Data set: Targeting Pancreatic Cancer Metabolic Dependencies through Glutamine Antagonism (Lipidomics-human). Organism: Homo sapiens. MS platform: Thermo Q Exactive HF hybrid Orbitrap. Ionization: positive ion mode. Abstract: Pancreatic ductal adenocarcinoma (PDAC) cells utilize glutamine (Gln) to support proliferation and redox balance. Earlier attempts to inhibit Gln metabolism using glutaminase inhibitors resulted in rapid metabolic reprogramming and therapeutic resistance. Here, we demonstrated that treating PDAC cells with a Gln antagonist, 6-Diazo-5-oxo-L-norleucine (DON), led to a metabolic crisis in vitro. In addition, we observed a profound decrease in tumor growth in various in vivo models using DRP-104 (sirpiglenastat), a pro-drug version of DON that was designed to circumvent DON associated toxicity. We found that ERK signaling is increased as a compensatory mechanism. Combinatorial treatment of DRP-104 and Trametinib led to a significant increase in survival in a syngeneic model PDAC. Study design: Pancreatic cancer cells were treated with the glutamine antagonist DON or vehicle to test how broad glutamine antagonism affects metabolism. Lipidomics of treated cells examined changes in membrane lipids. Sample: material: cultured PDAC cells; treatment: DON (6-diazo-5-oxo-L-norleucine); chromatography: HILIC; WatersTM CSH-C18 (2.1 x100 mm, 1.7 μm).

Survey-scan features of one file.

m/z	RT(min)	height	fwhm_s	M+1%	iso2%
234.9979	10.46	6.3e4	12	-	-
256.9797	10.46	4.4e4	12	-	-
247.1401	10.46	3.1e4	11	-	-
333.0155	10.46	2.4e4	13	-	-
164.0671	10.52	5.9e4	72	-	-
182.9479	10.52	5.3e4	19	-	-
284.1966	10.52	4.8e4	22	-	-
236.1500	10.52	4.6e4	14	25	-
116.0023	10.52	3.1e4	26	-	-
171.9598	10.52	2.9e4	12	-	-
96.9580	10.54	4.6e4	13	-	-
171.9595	10.54	3.9e4	18	-	-
202.9219	10.54	2.8e4	11	-	-
180.9509	10.57	6.2e4	17	-	-
162.9294	10.57	3.1e4	11	-	-
128.9538	10.59	1.5e5	11	-	-
247.0505	10.59	9.4e4	15	-	-
191.1029	10.59	8.6e4	13	-	-
339.0865	10.59	6.9e4	17	-	-
337.0896	10.59	5.5e4	17	-	-
341.0843	10.59	4.0e4	13	-	-
140.0214	10.59	3.2e4	24	-	-
137.9841	10.59	3.2e4	13	-	-
305.1082	10.59	2.8e4	19	-	-
110.0605	10.59	2.7e4	87	-	-
206.0484	10.59	2.5e4	20	-	-
301.1130	10.61	6.4e4	17	-	-
303.1100	10.61	6.1e4	13	-	-
180.9787	10.61	6.0e4	9	-	-
140.0021	10.66	1.3e5	10	-	-
181.0286	10.66	8.4e4	12	-	-
203.1061	10.66	3.1e4	11	-	-
198.0974	10.68	1.3e5	11	-	-
309.1289	10.68	1.1e5	21	-	-
128.0709	10.68	9.7e4	14	-	-
180.0869	10.68	6.9e4	11	-	-
332.1464	10.68	2.9e4	10	-	-
200.0233	10.68	2.7e4	14	-	-
518.1390	10.68	2.7e4	9	-	-
257.0746	10.68	2.7e4	8	-	-
158.9967	10.68	2.4e4	10	-	-
120.0418	10.70	2.0e5	4	-	-
120.0887	10.70	1.8e5	6	-	-
244.0793	10.70	1.5e5	16	-	-
211.1444	10.70	7.3e4	39	-	-
85.0291	10.70	6.8e4	17	-	-
202.0689	10.70	6.7e4	16	-	-
77.7518	10.70	5.9e4	6	-	-
77.7267	10.70	4.8e4	23	-	-
148.0427	10.70	4.8e4	12	-	-
302.0707	10.70	3.6e4	14	-	-
419.1264	10.70	3.4e4	8	-	-
177.0694	10.70	3.3e4	15	-	-
230.0830	10.70	3.1e4	12	-	-
485.8803	10.70	3.1e4	7	-	-
375.1983	10.70	2.9e4	8	-	-
406.1316	10.73	4.7e4	9	-	-
215.0338	10.73	3.7e4	8	-	-
203.1042	10.73	3.5e4	6	-	-
305.0693	10.73	3.2e4	6	-	-
204.2202	10.73	2.9e4	7	-	-
77.7286	10.75	9.7e4	20	-	-
306.0616	10.75	8.7e4	16	-	-
121.4686	10.75	8.5e4	16	-	-
77.7511	10.75	7.8e4	21	-	-
393.1065	10.75	5.4e4	19	-	-
337.0988	10.75	5.1e4	22	-	-
440.0921	10.75	4.3e4	20	-	-
338.0752	10.75	4.1e4	7	-	-
288.0866	10.75	3.8e4	17	-	-
121.4034	10.75	2.8e4	6	-	-
331.1426	10.75	2.7e4	6	-	-
77.7634	10.77	1.0e5	4	-	-
299.0524	10.77	7.0e4	20	-	-
212.1492	10.77	6.5e4	8	-	-
418.1097	10.77	5.5e4	9	-	-
391.1009	10.77	5.2e4	9	-	-
77.7274	10.77	3.7e4	22	-	-
205.0569	10.77	2.9e4	12	-	-
485.8882	10.79	1.5e5	17	-	-
251.1239	10.79	1.2e5	15	-	-
113.1077	10.79	1.1e5	28	-	-
280.0097	10.79	9.7e4	20	-	-
457.1336	10.79	9.3e4	11	-	-
102.0374	10.79	9.1e4	18	-	-
74.0496	10.79	8.3e4	17	-	-
121.4272	10.79	7.6e4	11	-	-
363.0859	10.79	7.5e4	6	-	-
77.7078	10.79	6.2e4	9	-	-
121.4042	10.79	6.2e4	19	-	-
198.0430	10.79	6.1e4	15	-	-
77.7415	10.79	5.9e4	9	-	-
77.7648	10.79	5.9e4	8	-	-
286.5636	10.79	5.8e4	16	-	-
77.7578	10.79	5.8e4	19	-	-
77.7543	10.79	5.6e4	18	-	-
121.4814	10.79	5.4e4	15	-	-
285.0828	10.79	5.0e4	24	-	-
240.0655	10.79	4.6e4	15	-	-
77.7460	10.79	4.6e4	15	-	-
77.7317	10.79	4.6e4	16	-	-
385.0028	10.79	4.3e4	9	-	-
285.1092	10.79	4.2e4	16	-	-
77.7622	10.79	4.1e4	24	-	-
77.7484	10.79	3.5e4	20	-	-
120.0183	10.79	2.8e4	6	-	-
103.9559	10.79	2.7e4	12	-	-
121.4489	10.82	2.1e5	12	-	-
280.1759	10.82	2.0e5	13	-	-
121.0628	10.82	2.0e5	12	-	-
77.7303	10.82	2.0e5	11	-	-
333.5638	10.82	1.9e5	16	-	-
121.4712	10.82	1.9e5	7	-	-
491.1788	10.82	1.8e5	11	-	-
415.1148	10.82	1.6e5	12	-	-
77.7640	10.82	1.5e5	11	-	-
196.0395	10.82	1.5e5	16	-	-
77.7188	10.82	1.3e5	12	-	-
446.1585	10.82	1.3e5	13	-	-
230.0447	10.82	1.1e5	16	-	-
262.1029	10.82	1.1e5	11	-	-
257.2047	10.82	1.1e5	12	-	-
385.1528	10.82	1.0e5	9	-	-
212.1507	10.82	9.4e4	24	-	-
121.4502	10.82	9.2e4	9	-	-
71.0736	10.82	8.4e4	12	-	-
347.6029	10.82	6.8e4	12	-	-
121.5002	10.82	6.5e4	15	-	-
77.7560	10.82	6.2e4	12	-	-
469.1970	10.82	5.9e4	9	-	-
370.0518	10.82	5.8e4	17	-	-
308.0909	10.82	5.5e4	9	-	-
121.4776	10.82	5.5e4	18	-	-
257.9601	10.82	5.4e4	15	-	-
468.1403	10.82	5.4e4	16	-	-
121.4564	10.82	5.2e4	13	-	-
121.4976	10.82	5.2e4	16	-	-
121.4871	10.82	5.2e4	6	-	-
67.1906	10.82	5.0e4	11	-	-
171.1685	10.82	4.8e4	19	-	-
77.7338	10.82	4.8e4	17	-	-
121.4547	10.82	4.4e4	9	-	-
77.7604	10.82	4.1e4	23	-	-
121.4371	10.82	4.1e4	16	-	-
77.7749	10.82	4.0e4	20	-	-
77.7446	10.82	3.9e4	15	-	-
77.7858	10.82	3.5e4	17	-	-
120.3542	10.82	3.5e4	11	-	-
119.7784	10.82	3.3e4	12	-	-
75.0577	10.82	3.1e4	19	-	-
497.0397	10.82	2.8e4	12	-	-
194.1177	10.82	2.8e4	29	-	-
77.7133	10.82	2.8e4	20	-	-
77.7298	10.85	2.1e5	12	-	-
74.0721	10.85	2.0e5	18	-	-
283.1102	10.85	1.7e5	12	-	-
74.0491	10.85	1.6e5	15	-	-
121.4936	10.85	1.6e5	11	-	-
102.0365	10.85	1.6e5	15	-	-
280.0056	10.85	1.5e5	13	-	-
515.2119	10.85	1.5e5	9	-	-
97.0765	10.85	1.4e5	19	-	-
259.0365	10.85	1.2e5	12	-	-
421.1310	10.85	9.5e4	15	-	-
259.0203	10.85	9.3e4	11	-	-
295.1022	10.85	8.2e4	15	-	-
77.7073	10.85	7.8e4	11	-	-
485.7117	10.85	7.2e4	11	-	-
155.0127	10.85	5.3e4	18	-	-
121.4033	10.85	5.1e4	11	-	-
77.7564	10.85	4.9e4	14	-	-
430.0375	10.85	4.7e4	13	-	-
213.0933	10.85	4.4e4	16	-	-
169.0455	10.85	3.9e4	9	-	-
556.1551	10.85	3.9e4	13	-	-
77.7226	10.85	3.8e4	16	-	-
98.9758	10.85	3.6e4	20	-	-
384.0653	10.85	3.3e4	12	-	-
86.9566	10.85	3.3e4	20	-	-
257.8157	10.85	3.3e4	9	-	-
121.3815	10.85	3.2e4	18	-	-
101.9848	10.85	3.1e4	27	-	-
125.0505	10.85	3.1e4	8	-	-
215.8946	10.85	3.0e4	16	-	-
215.9994	10.85	2.6e4	17	-	-
77.7287	10.88	2.3e5	13	-	-
77.7513	10.88	2.3e5	8	-	-
121.4704	10.88	2.0e5	13	-	-
98.9846	10.88	1.8e5	12	-	-
74.0723	10.88	1.6e5	18	-	-
77.7632	10.88	1.6e5	10	-	-
86.0607	10.88	1.5e5	24	-	-
121.4245	10.88	1.3e5	8	-	-
524.0569	10.88	1.2e5	16	-	-
121.5124	10.88	1.0e5	6	-	-
77.7173	10.88	9.4e4	8	-	-
98.0606	10.88	8.5e4	16	-	-
240.0996	10.88	8.1e4	12	-	-
238.5634	10.88	8.1e4	24	-	-
77.7405	10.88	7.7e4	8	-	-
491.0768	10.88	7.7e4	16	-	-
104.1265	10.88	7.6e4	16	-	-
411.0635	10.88	7.1e4	14	-	-
166.0624	10.88	7.0e4	11	-	-
71.0729	10.88	6.1e4	11	-	-
77.7577	10.88	5.9e4	11	-	-
161.0922	10.88	5.9e4	24	-	-
258.0461	10.88	5.5e4	16	-	-
391.2833	10.88	5.1e4	18	-	-
580.1222	10.88	5.1e4	11	-	-
77.6955	10.88	5.0e4	19	-	-
77.7742	10.88	4.9e4	19	-	-
121.4801	10.88	4.3e4	19	-	-
258.1625	10.88	4.2e4	13	-	-
445.1623	10.88	4.2e4	9	-	-
104.0888	10.88	4.0e4	16	-	-
432.1701	10.88	3.9e4	13	-	-
215.9479	10.88	3.9e4	13	-	-
430.0531	10.88	3.6e4	8	-	-
592.1966	10.88	3.5e4	7	-	-
163.0537	10.88	3.2e4	43	-	-
226.1801	10.88	3.2e4	71	-	-
240.1417	10.88	2.6e4	19	-	-
105.2219	10.88	2.5e4	9	-	-
170.0578	10.90	1.8e5	19	-	-
686.0972	10.90	1.7e5	17	31	-
389.1784	10.90	1.6e5	10	-	-
252.1441	10.90	1.6e5	105	-	-
77.7185	10.90	1.4e5	8	-	-
125.0713	10.90	1.3e5	154	-	-
124.0729	10.90	9.1e4	13	-	-
486.0608	10.90	7.4e4	14	-	-
77.7067	10.90	7.2e4	17	-	-
189.0181	10.90	5.7e4	12	-	-
485.7047	10.90	5.3e4	15	-	-
199.0391	10.90	5.2e4	15	-	-
204.2203	10.90	4.2e4	33	-	-
121.5366	10.90	4.1e4	21	-	-
724.8237	10.90	2.8e4	8	-	-
77.7521	10.92	2.3e5	12	-	-
149.0235	10.92	2.0e5	17	-	-
77.7292	10.92	1.5e5	12	-	-
121.5147	10.92	1.2e5	15	-	-
121.4264	10.92	1.1e5	18	-	-
131.7453	10.92	8.8e4	16	-	-
87.0795	10.92	8.5e4	13	-	-
121.4715	10.92	8.1e4	9	-	-
132.4098	10.92	7.6e4	16	-	-
123.9549	10.92	7.3e4	39	-	-
283.1746	10.92	6.1e4	22	-	-
77.7464	10.92	4.1e4	21	-	-
77.7165	10.92	3.9e4	16	-	-
213.0942	10.92	3.6e4	8	-	-
77.7348	10.92	3.6e4	17	-	-
160.0969	10.92	3.5e4	14	-	-
121.4689	10.95	1.8e5	10	-	-
162.1126	10.95	1.2e5	8	-	-
77.7531	10.95	6.9e4	16	-	-
121.4886	10.95	6.1e4	17	-	-
163.1328	10.95	5.7e4	14	-	-
405.2084	10.95	5.7e4	16	-	-
77.7061	10.95	5.6e4	19	-	-
115.0505	10.95	4.9e4	8	-	-
345.0775	10.95	4.8e4	19	-	-
127.1232	10.95	4.7e4	17	-	-
130.0867	10.95	3.8e4	14	-	-
121.5022	10.95	3.7e4	17	-	-
93.4706	10.95	3.5e4	16	-	-
121.5355	10.95	3.1e4	9	-	-
429.0386	10.95	2.7e4	7	-	-
77.7524	10.97	1.6e5	21	-	-
77.7178	10.97	1.3e5	13	-	-
121.5131	10.97	1.0e5	11	-	-
98.9846	10.97	7.1e4	7	-	-
343.1644	10.97	7.1e4	16	-	-
97.0289	10.97	5.2e4	28	-	-
182.0239	10.97	4.1e4	54	-	-
123.0802	10.97	3.9e4	11	-	-
609.0551	10.97	3.2e4	7	-	-
121.4455	10.99	1.0e5	10	-	-
203.2752	10.99	4.3e4	34	-	-
130.1422	10.99	3.4e4	39	-	-
121.4423	10.99	3.2e4	21	-	-
131.7171	11.01	1.1e5	14	-	-
121.4251	11.01	9.2e4	15	-	-
170.0326	11.01	5.5e4	15	-	-
441.5661	11.01	4.4e4	8	-	-
121.4800	11.01	2.9e4	8	-	-
121.4743	11.01	2.8e4	8	-	-
96.0450	11.01	2.6e4	10	-	-
210.0551	11.04	1.4e5	13	-	-
244.0601	11.04	5.3e4	8	-	-
427.1232	11.04	4.5e4	10	-	-
217.1294	11.04	2.7e4	19	-	-
216.2267	11.06	3.8e4	9	-	-
154.0589	11.08	2.1e5	13	-	-
230.0958	11.08	1.9e5	16	-	-
121.4930	11.08	1.1e5	8	-	-
203.1043	11.08	6.0e4	13	-	-
134.0190	11.08	4.5e4	7	-	-
166.0977	11.08	3.4e4	31	-	-
106.0867	11.08	3.0e4	12	-	-
89.0604	11.08	2.5e4	22	-	-
234.1412	11.08	2.4e4	19	-	-
129.0394	11.10	1.5e5	12	-	-
252.0776	11.10	1.2e5	16	-	-
91.0527	11.10	6.1e4	16	-	-
308.0645	11.10	4.1e4	9	-	-
488.1279	11.10	3.9e4	10	-	-
402.1598	11.10	3.6e4	19	-	-
186.1062	11.10	3.6e4	16	-	-
518.1394	11.10	3.2e4	11	-	-
397.1123	11.10	2.9e4	9	-	-
110.0604	11.10	2.8e4	20	-	-
72.0816	11.12	1.3e5	59	-	-
229.0496	11.12	3.2e4	15	-	-
90.0406	11.14	1.5e5	22	-	-
383.1153	11.14	9.9e4	19	13	-
203.1061	11.14	5.2e4	7	-	-
128.9538	11.14	3.4e4	15	-	-
170.0581	11.14	3.1e4	10	-	-
219.0265	11.17	4.5e4	39	-	-
200.0444	11.17	3.0e4	7	-	-
193.0950	11.19	1.1e5	16	-	-
181.0287	11.19	1.1e5	15	-	-
391.1010	11.19	7.6e4	10	-	-
281.0296	11.19	6.8e4	19	-	-
180.9787	11.19	4.6e4	13	-	-
158.9966	11.19	3.8e4	13	-	-
233.0765	11.19	3.3e4	13	-	-
219.0176	11.19	3.1e4	7	-	-
290.0751	11.19	3.1e4	5	-	-
351.0681	11.21	2.3e5	16	10	-
140.0021	11.21	2.1e5	12	-	-
307.0261	11.21	8.0e4	28	-	-
172.0607	11.21	6.3e4	12	-	-
98.9759	11.21	4.1e4	16	-	-
385.0026	11.21	3.5e4	13	-	-
524.0941	11.21	3.1e4	6	-	-
233.0771	11.21	3.1e4	11	-	-
334.9845	11.21	3.0e4	11	-	-
328.0368	11.21	2.8e4	7	-	-
203.2766	11.21	2.4e4	19	-	-
250.0508	11.24	2.2e5	42	-	-
169.9860	11.24	1.4e5	13	-	-
212.0534	11.24	6.4e4	11	-	-
376.1282	11.24	3.7e4	18	-	-
302.0705	11.24	3.2e4	22	-	-
162.0763	11.24	2.6e4	15	-	-
330.1389	11.26	2.2e5	15	11	-
406.1310	11.26	1.1e5	14	-	-
344.0316	11.26	8.5e4	10	-	-
467.1361	11.26	6.7e4	10	-	-
469.0457	11.26	4.2e4	8	-	-
200.0231	11.26	3.8e4	13	-	-
145.0498	11.26	2.8e4	13	-	-
152.0320	11.28	2.3e5	10	-	-
90.0920	11.28	2.0e5	19	-	-
77.7529	11.28	6.7e4	6	-	-
145.9858	11.28	4.8e4	17	-	-
413.9972	11.28	4.8e4	13	-	-
546.1817	11.28	4.3e4	11	-	-
523.1439	11.28	2.4e4	7	-	-
84.0587	11.31	1.1e5	7	-	-
121.4936	11.31	9.0e4	7	-	-
108.0118	11.31	8.4e4	13	-	-
92.0171	11.31	6.8e4	17	-	-
121.5156	11.31	4.4e4	7	-	-
398.0320	11.31	3.5e4	8	-	-
112.0233	11.31	2.7e4	17	-	-
124.0411	11.31	2.4e4	10	-	-
358.1701	11.33	1.0e5	14	-	-
167.0486	11.33	9.7e4	11	-	-
127.0217	11.33	6.8e4	11	-	-
204.9954	11.33	6.0e4	13	-	-
77.7293	11.36	1.1e5	6	-	-
77.7522	11.36	1.1e5	9	-	-
495.0185	11.36	4.2e4	15	-	-
596.0669	11.36	3.9e4	11	-	-
203.1704	11.36	3.5e4	55	-	-
85.0523	11.36	3.1e4	9	-	-
127.0197	11.36	2.7e4	13	-	-
243.2070	11.36	2.4e4	18	-	-
132.1020	11.38	1.8e5	56	-	-
121.4482	11.38	1.1e5	7	-	-
246.0219	11.38	9.6e4	13	-	-
471.0521	11.38	9.3e4	18	-	-
226.0497	11.38	5.1e4	10	-	-
146.6540	11.38	4.2e4	10	-	-
105.9541	11.38	3.3e4	24	-	-
129.7261	11.38	2.8e4	18	-	-
93.0409	11.38	2.8e4	17	-	-
174.0876	11.38	2.5e4	22	-	-
77.7290	11.40	1.5e5	9	-	-
77.7519	11.40	1.3e5	7	-	-
121.4910	11.40	9.4e4	7	-	-
77.7631	11.40	8.5e4	10	-	-
112.0397	11.40	4.4e4	18	-	-
77.7067	11.40	4.1e4	10	-	-
173.0918	11.40	3.8e4	12	-	-
